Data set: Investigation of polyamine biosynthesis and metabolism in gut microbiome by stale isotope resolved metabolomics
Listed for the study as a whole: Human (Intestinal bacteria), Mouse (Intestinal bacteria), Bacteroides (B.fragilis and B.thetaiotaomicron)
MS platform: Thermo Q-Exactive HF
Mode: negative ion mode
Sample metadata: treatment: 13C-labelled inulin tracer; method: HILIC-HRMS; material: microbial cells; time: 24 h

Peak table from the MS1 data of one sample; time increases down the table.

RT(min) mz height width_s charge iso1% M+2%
12.41 78.9568 5.2e5 4 - - -
12.41 194.9342 3.8e5 11 - - -
12.43 61.9946 1.2e6 1 - - -
12.43 96.9577 5.9e6 2 - - -
12.44 91.0197 5.5e6 7 - - -
12.44 68.9936 2.0e6 3 - - -
12.44 87.0428 9.1e5 45 - - -
12.44 84.0068 8.4e5 4 - - -
12.44 93.0322 8.2e5 7 - - -
12.45 61.9946 1.1e6 1 - - -
12.45 59.0118 7.9e5 8 - - -
12.45 121.0270 7.9e5 20 - - -
12.49 96.9672 3.6e6 5 - - -
12.49 88.9857 2.8e6 4 - - -
12.49 101.0584 2.4e6 3 - - -
12.49 84.0068 9.2e5 7 - - -
12.49 65.0124 2.0e6 5 - - -
12.50 98.9535 1.2e6 1 - - -
12.52 88.9857 1.8e6 1 - - -
12.52 101.0584 1.7e6 2 - - -
12.53 65.0124 1.8e6 10 - - -
12.53 68.9935 1.3e6 4 - - -
12.54 61.9943 1.1e6 2 - - -
12.55 101.0584 1.9e6 7 - - -
12.56 98.9535 2.1e6 5 - - -
12.56 59.0118 6.7e5 2 - - -
12.58 88.9857 2.8e6 4 - - -
12.58 96.9672 1.7e6 2 - - -
12.59 96.9835 4.2e5 4 - - -
12.59 68.9936 1.2e6 4 - - -
12.59 194.9342 4.8e5 12 - - -
12.59 96.9545 3.8e5 7 - - -
12.61 88.9857 2.2e6 3 - - -
12.61 96.9672 1.6e6 3 - - -
12.62 62.9952 7.6e5 2 - - -
12.65 98.9535 3.3e6 7 - - -
12.65 88.9857 3.2e6 1 - - -
12.65 61.9862 2.7e6 8 - - -
12.65 84.0068 8.2e5 19 - - -
12.65 59.0118 7.2e5 6 - - -
12.65 98.9619 5.6e5 11 - - -
12.66 165.0383 1.9e6 39 - - -
12.66 115.0740 1.8e6 4 - - -
12.66 216.9068 8.9e5 25 - - -
12.66 195.9243 7.1e5 14 - - -
12.66 143.1052 6.6e5 9 1 10 -
12.66 176.9143 6.0e5 11 - - -
12.66 118.9396 5.0e5 9 - - -
12.67 101.0584 2.2e6 7 - - -
12.67 61.9943 1.7e6 2 - - -
12.67 97.9571 5.5e5 13 - - -
12.67 73.0273 3.8e5 50 - - -
12.68 88.9857 3.0e6 3 - - -
12.70 98.9535 2.3e6 2 - - -
12.72 101.0584 2.0e6 4 - - -
12.76 88.9857 3.0e6 3 - - -
12.79 96.9672 2.1e6 6 - - -
12.80 101.0584 1.7e6 6 - - -
12.80 68.9935 1.2e6 3 - - -
12.80 93.0322 5.3e5 2 - - -
12.82 143.1052 5.0e5 2 - - -
12.82 88.9857 3.5e6 6 - - -
12.82 96.9672 2.3e6 3 - - -
12.87 143.1052 7.5e5 4 - - -
12.87 93.0322 6.7e5 5 - - -
12.90 91.0197 5.2e6 5 - - -
12.90 88.9857 4.9e6 4 1 2 -
12.90 96.9672 3.9e6 3 - - -
12.90 61.9862 3.6e6 19 1 2 -
12.90 101.0584 2.7e6 8 - - -
12.90 68.9935 1.8e6 8 - - -
12.92 65.0124 1.9e6 4 - - -
12.92 59.0118 7.7e5 11 - - -
12.93 61.9946 1.1e6 1 - - -
12.94 88.9857 3.8e6 2 - - -
12.94 96.9672 3.0e6 1 - - -
12.94 65.0124 1.5e6 2 - - -
12.98 88.9857 2.8e6 1 - - -
12.98 93.0322 6.3e5 3 - - -
12.98 143.1052 6.2e5 3 - - -
12.98 115.0740 2.0e6 13 - - -
12.98 121.0270 7.5e5 19 - - -
12.99 96.9672 2.5e6 5 - - -
12.99 65.0124 1.6e6 3 - - -
12.99 96.9577 1.6e6 9 - - -
13.03 65.0124 1.5e6 3 - - -
13.04 143.1052 5.5e5 4 - - -
13.05 91.0197 3.5e6 3 - - -
13.05 96.9672 2.5e6 4 - - -
13.05 93.0322 5.8e5 2 - - -
13.07 93.0322 5.2e5 2 - - -
13.08 65.0124 1.5e6 2 - - -
13.08 68.9935 1.2e6 4 - - -
13.10 143.1052 5.5e5 3 - - -
13.11 91.0197 5.1e6 3 - - -
13.11 88.9857 3.4e6 3 - - -
13.11 61.9945 1.9e6 2 - - -
13.11 115.0740 1.8e6 5 - - -
13.11 68.9935 1.7e6 5 - - -
13.11 65.0124 1.6e6 3 - - -
13.11 96.9577 1.4e6 4 - - -
13.11 59.0118 7.5e5 9 - - -
13.11 94.9782 5.9e5 19 - - -
13.11 78.9568 4.5e5 19 - - -
13.11 100.9832 4.1e5 13 - - -
13.12 61.9943 1.4e6 3 - - -
13.15 101.0584 1.8e6 3 - - -
13.15 65.0124 1.4e6 3 - - -
13.15 84.0068 5.4e5 2 1 7 -
13.15 59.0118 6.2e5 2 - - -
13.17 90.9690 5.2e5 1 - - -
13.18 121.0270 5.3e5 2 - - -
13.20 65.0124 1.3e6 1 - - -
13.22 61.9862 3.6e6 9 - - -
13.22 96.9672 3.5e6 4 - - -
13.22 88.9857 3.2e6 2 1 2 -
13.22 101.0584 2.6e6 6 1 5 -
13.22 65.0124 2.0e6 1 - - -
13.22 68.9936 1.8e6 3 - - -
13.22 115.0740 1.8e6 3 - - -
13.22 61.9943 1.7e6 3 - - -
13.22 59.0118 8.6e5 5 - - -
13.22 93.0322 7.9e5 4 - - -
13.22 84.0068 7.2e5 9 - - -
13.22 121.0270 6.5e5 2 - - -
13.24 96.9672 2.9e6 2 - - -
13.24 88.9857 2.7e6 2 - - -
13.24 68.9935 1.6e6 1 - - -
13.24 65.0124 1.5e6 2 - - -
13.24 87.0428 7.6e5 10 - - -
13.26 91.0197 5.2e6 3 - - -
13.26 68.9935 1.8e6 1 - - -
13.27 115.0740 1.7e6 6 - - -
13.27 96.9672 2.0e6 3 - - -
13.27 121.0270 8.2e5 13 - - -
13.27 143.1052 6.0e5 9 - - -
13.28 91.0197 2.8e6 2 - - -
13.28 65.0124 1.4e6 3 - - -
13.30 88.9857 1.9e6 3 - - -
13.30 68.9936 1.3e6 1 - - -
13.31 59.0118 5.4e5 1 - - -
13.33 65.0124 1.6e6 2 - - -
13.34 96.9672 2.7e6 3 - - -
13.34 88.9857 2.3e6 2 1 2 1
13.34 96.9577 9.0e5 7 - - -
13.34 93.0322 7.2e5 7 - - -
13.37 115.0740 1.5e6 2 - - -
13.37 91.0197 3.7e6 5 - - -
13.37 88.9857 2.1e6 2 - - -
13.37 101.0584 2.0e6 3 - - -
13.37 65.0124 1.6e6 2 - - -
13.41 61.9862 3.7e6 16 - - -
13.41 88.9857 2.5e6 2 1 3 -
13.41 101.0584 2.4e6 2 - - -
13.41 61.9944 1.7e6 3 - - -
13.41 68.9935 1.7e6 6 - - -
13.41 65.0124 1.7e6 2 - - -
13.41 62.9952 1.3e6 8 - - -
13.41 84.0068 6.7e5 5 1 5 -
13.43 143.1052 4.8e5 4 - - -
13.45 91.0197 4.7e6 5 - - -
13.45 96.9672 3.0e6 1 - - -
13.45 101.0584 2.5e6 10 - - -
13.45 88.9857 2.5e6 2 - - -
13.45 65.0124 1.9e6 3 - - -
13.45 68.9936 1.8e6 3 - - -
13.45 93.0322 8.0e5 1 - - -
13.45 84.0068 7.5e5 10 - - -
13.45 78.9568 4.0e5 3 - - -
13.48 100.9832 6.3e5 3 - - -
13.50 96.9672 2.6e6 3 - - -
13.50 115.0740 2.0e6 14 - - -
13.50 68.9935 1.6e6 3 - - -
13.50 93.0322 7.7e5 8 - - -
13.50 59.0118 7.3e5 2 - - -
13.50 166.9837 3.8e5 3 - - -
13.52 91.0197 4.8e6 4 - - -
13.52 65.0124 1.4e6 6 - - -
13.52 61.9945 1.4e6 1 - - -
13.57 61.9945 9.9e5 2 - - -
13.58 101.0584 2.1e6 3 - - -
13.58 143.1052 7.5e5 23 - - -
13.60 88.9857 1.2e6 2 - - -
13.61 91.0197 5.6e6 5 - - -
13.61 96.9672 3.2e6 2 - - -
13.61 88.9857 2.1e6 2 - - -
13.61 68.9935 2.0e6 6 - - -
13.61 61.9944 1.9e6 2 - - -
13.61 65.0124 1.7e6 4 - - -
13.61 93.0322 9.1e5 2 1 10 -
13.61 87.0428 9.0e5 18 - - -
13.61 96.9577 7.2e5 9 - - -
13.61 59.0118 6.9e5 8 - - -
13.61 166.9837 4.3e5 6 - - -
13.61 78.9567 3.6e5 8 - - -
13.66 61.9862 3.2e6 2 - - -
13.66 96.9672 2.5e6 2 - - -
13.66 68.9935 1.6e6 2 - - -
13.67 65.0124 1.5e6 2 - - -
13.67 59.0118 7.2e5 2 - - -
13.70 84.0068 7.9e5 4 - - -
13.70 59.0118 7.0e5 2 - - -
13.71 65.0124 1.5e6 3 - - -
13.72 59.0118 6.7e5 4 - - -
13.75 91.0197 6.8e6 3 1 2 3
13.75 96.9672 3.0e6 3 - - -
13.75 68.9936 2.0e6 5 - - -
13.75 65.0124 1.5e6 2 - - -
13.75 94.9782 7.7e5 6 - - -
13.78 61.9946 1.2e6 1 - - -
13.79 91.0197 4.8e6 2 - - -
13.79 61.9862 3.8e6 9 - - -
13.79 96.9672 2.5e6 3 - - -
13.79 88.9857 1.8e6 3 - - -
13.79 65.0124 1.8e6 3 - - -
13.79 101.0584 2.2e6 3 - - -
13.82 61.9945 1.1e6 1 - - -
13.83 143.1052 7.3e5 3 - - -
13.84 61.9862 4.3e6 5 - - -
13.84 96.9672 3.2e6 3 - - -
13.84 101.0584 3.0e6 4 - - -
13.84 68.9935 2.2e6 2 - - -
13.84 65.0123 2.0e6 1 - - -
13.84 115.0740 2.0e6 6 - - -
13.84 62.9952 1.7e6 7 - - -
13.84 84.0068 1.1e6 5 - - -
13.84 87.0428 9.9e5 16 - - -
13.84 59.0118 8.0e5 7 - - -
13.84 96.9577 6.7e5 17 - - -
13.84 191.0171 5.4e5 24 - - -
13.84 73.0273 4.3e5 14 - - -
13.84 78.9568 3.9e5 21 - - -
13.85 166.9969 3.8e5 26 - - -
13.87 91.0197 6.3e6 2 1 2 -
13.87 65.0124 1.5e6 5 - - -
13.89 61.9946 1.1e6 1 - - -
13.91 96.9672 2.6e6 2 - - -
13.91 101.0584 2.5e6 2 - - -
13.91 65.0124 2.1e6 2 1 4 -
13.91 68.9935 1.8e6 3 - - -
13.91 121.0270 7.8e5 27 1 11 -
13.91 143.1052 6.7e5 28 - - -
13.93 84.0068 8.9e5 5 - - -
13.93 59.0118 7.6e5 11 - - -
13.94 88.9857 1.6e6 9 - - -
13.95 91.0197 5.5e6 4 - - -
13.95 96.9672 2.5e6 4 - - -
13.95 65.0124 1.8e6 1 - - -
13.95 100.9832 9.7e5 1 - - -
13.99 96.9672 2.6e6 2 - - -
13.99 91.0197 5.1e6 1 - - -
13.99 61.9862 3.9e6 15 - - -
13.99 65.0124 1.9e6 4 - - -
13.99 115.0740 1.8e6 8 - - -
13.99 100.9832 1.7e6 1 - - -
13.99 62.9952 1.4e6 11 - - -
13.99 93.0322 8.9e5 4 - - -
13.99 84.0068 8.2e5 10 - - -
13.99 112.9832 4.1e5 58 - - -
14.02 61.9945 1.1e6 2 - - -
14.03 61.0036 7.0e5 1 - - -
14.04 65.0124 1.3e6 1 - - -
14.07 91.0197 3.9e6 5 - - -
14.07 96.9672 1.7e6 5 - - -
14.07 115.0740 1.6e6 4 - - -
14.07 68.9936 1.4e6 7 - - -
14.07 88.9857 1.1e6 5 - - -
14.07 93.0322 6.9e5 5 - - -
14.10 62.9952 1.1e6 2 - - -
14.13 59.0118 6.5e5 6 - - -
14.16 61.9945 1.2e6 3 - - -
14.16 88.9857 8.9e5 3 - - -
14.16 93.0322 5.7e5 2 - - -
14.17 91.0197 3.6e6 1 - - -
14.17 61.9943 1.4e6 1 - - -
14.17 68.9936 1.3e6 4 - - -
14.17 84.0068 6.4e5 5 - - -
14.20 91.0197 5.9e6 3 1 3 -
14.20 101.0584 2.7e6 7 - - -
14.20 96.9672 2.4e6 7 - - -
14.20 115.0740 1.9e6 4 - - -
14.20 68.9936 1.8e6 6 - - -
14.20 88.9857 1.7e6 6 - - -
14.20 87.0428 9.3e5 14 - - -
14.20 129.0896 3.8e5 67 - - -
14.21 65.0124 1.4e6 14 - - -
14.21 84.0068 1.1e6 6 1 3 -
14.24 61.9946 1.0e6 1 - - -
14.28 91.0197 4.0e6 2 - - -
14.28 65.0124 1.2e6 1 - - -
14.28 68.9936 1.4e6 3 - - -
14.31 93.0322 6.6e5 4 - - -
14.33 91.0197 6.3e6 4 - - -
14.33 96.9672 2.6e6 6 - - -
14.33 68.9936 2.0e6 3 - - -
14.33 115.0740 1.8e6 7 - - -
14.33 65.0124 1.8e6 6 - - -
14.33 88.9857 1.6e6 2 - - -
14.36 143.1052 5.0e5 1 - - -
14.36 115.0740 1.5e6 5 - - -
14.36 59.0118 7.0e5 2 - - -
14.37 60.9787 5.3e5 2 - - -
14.39 88.9857 7.4e5 2 - - -
14.41 101.0584 2.7e6 6 - - -
14.41 61.9944 1.8e6 2 - - -
14.41 59.0118 6.3e5 3 - - -
14.44 68.9936 1.8e6 4 - - -
14.44 65.0124 1.4e6 5 - - -
14.44 59.0118 6.1e5 2 1 6 -
14.45 101.0584 2.1e6 1 - - -
14.45 115.0740 1.2e6 1 - - -
14.46 84.0068 6.3e5 2 - - -
14.47 61.9943 2.2e6 3 - - -
14.48 68.9935 2.1e6 2 1 2 -
14.48 115.0740 1.9e6 5 - - -
14.48 65.0124 1.6e6 3 - - -
14.48 84.0068 9.7e5 3 - - -
14.48 93.0322 9.3e5 4 1 7 -
14.48 121.0270 7.2e5 16 1 10 -
14.48 143.1052 6.3e5 7 - - -
14.48 112.9348 4.5e5 34 - - -
14.50 61.9946 1.1e6 1 - - -
14.53 91.0197 5.6e6 2 - - -
14.53 61.9862 4.2e6 14 - - -
14.53 101.0584 3.0e6 5 - - -
14.53 96.9672 2.5e6 9 - - -
14.53 68.9936 2.0e6 3 - - -
14.53 65.0124 1.7e6 7 1 4 -
14.53 93.0322 9.4e5 4 - - -
14.53 59.0118 7.9e5 8 - - -
14.53 87.0428 7.9e5 3 1 5 -
14.53 94.9782 5.5e5 9 - - -
14.53 143.1052 5.2e5 3 - - -
14.56 68.9935 1.2e6 1 - - -
14.59 68.9935 1.3e6 1 - - -
14.59 59.0118 5.0e5 1 - - -
14.59 121.0270 5.5e5 3 - - -
14.62 93.0322 5.5e5 2 - - -
14.63 101.0584 2.8e6 2 - - -
14.63 121.0271 6.8e5 8 - - -
14.63 143.1052 5.7e5 6 - - -
14.63 91.0197 5.7e6 9 - - -
14.63 61.9862 4.1e6 5 - - -
14.63 96.9672 2.3e6 3 - - -
14.63 68.9936 1.9e6 4 1 1 -
14.63 88.9857 1.3e6 4 1 3 -
14.63 87.0428 8.1e5 7 - - -
14.63 59.0118 7.0e5 5 - - -
14.64 101.0584 1.6e6 1 - - -
14.64 65.0124 1.2e6 2 - - -
14.64 93.0322 9.5e5 9 - - -
14.68 68.9936 1.1e6 2 - - -
14.68 61.0036 6.9e5 3 - - -
14.69 61.9946 1.1e6 1 - - -
14.69 96.9674 8.4e5 3 - - -
14.69 60.9786 6.7e5 1 - - -
14.71 65.0124 1.2e6 2 - - -
14.71 62.9952 1.2e6 2 - - -
14.71 91.0197 4.4e6 6 - - -
14.71 68.9936 1.6e6 3 - - -
14.71 96.9672 1.6e6 5 - - -
14.71 143.1053 5.6e5 6 - - -
14.74 65.0124 1.1e6 2 - - -
14.74 143.1052 5.9e5 2 - - -
14.77 59.0118 5.5e5 4 1 7 -
14.79 61.9862 3.5e6 10 - - -
14.79 96.9672 1.9e6 1 - - -
14.79 115.0740 1.7e6 3 - - -
14.79 62.9952 1.7e6 6 - - -
14.79 121.0270 6.8e5 9 - - -
14.80 101.0585 1.3e6 2 - - -
14.81 91.0197 5.5e6 4 - - -
14.81 61.9862 3.3e6 3 1 2 -
14.81 101.0584 2.3e6 5 - - -
14.81 68.9935 1.8e6 7 - - -
14.81 96.9672 1.7e6 2 - - -
14.81 88.9857 9.3e5 8 1 4 -
14.81 93.0322 8.7e5 4 - - -
14.81 87.0428 8.0e5 19 1 7 9
14.81 94.9782 5.9e5 8 - - -
14.81 143.1052 5.8e5 10 - - -
14.85 65.0124 1.5e6 11 - - -
14.85 59.0118 6.4e5 2 - - -
14.86 61.9862 2.8e6 2 - - -
14.90 101.0584 2.2e6 2 - - -
14.90 68.9936 1.7e6 2 - - -
14.90 93.0322 7.0e5 6 - - -
14.90 59.0118 6.8e5 5 - - -
14.94 91.0197 4.5e6 8 - - -
14.94 68.9935 1.5e6 3 - - -
14.94 96.9672 1.3e6 3 - - -
14.95 60.9782 7.2e5 4 - - -
14.97 65.0124 1.2e6 2 1 5 -
15.00 61.9862 3.2e6 5 - - -
15.00 62.9952 1.4e6 3 - - -
15.00 93.0322 6.5e5 5 1 12 -
15.00 59.0118 6.5e5 4 - - -
15.00 143.1052 6.0e5 6 - - -
15.03 61.9946 1.2e6 1 - - -
15.04 93.0322 7.5e5 2 - - -
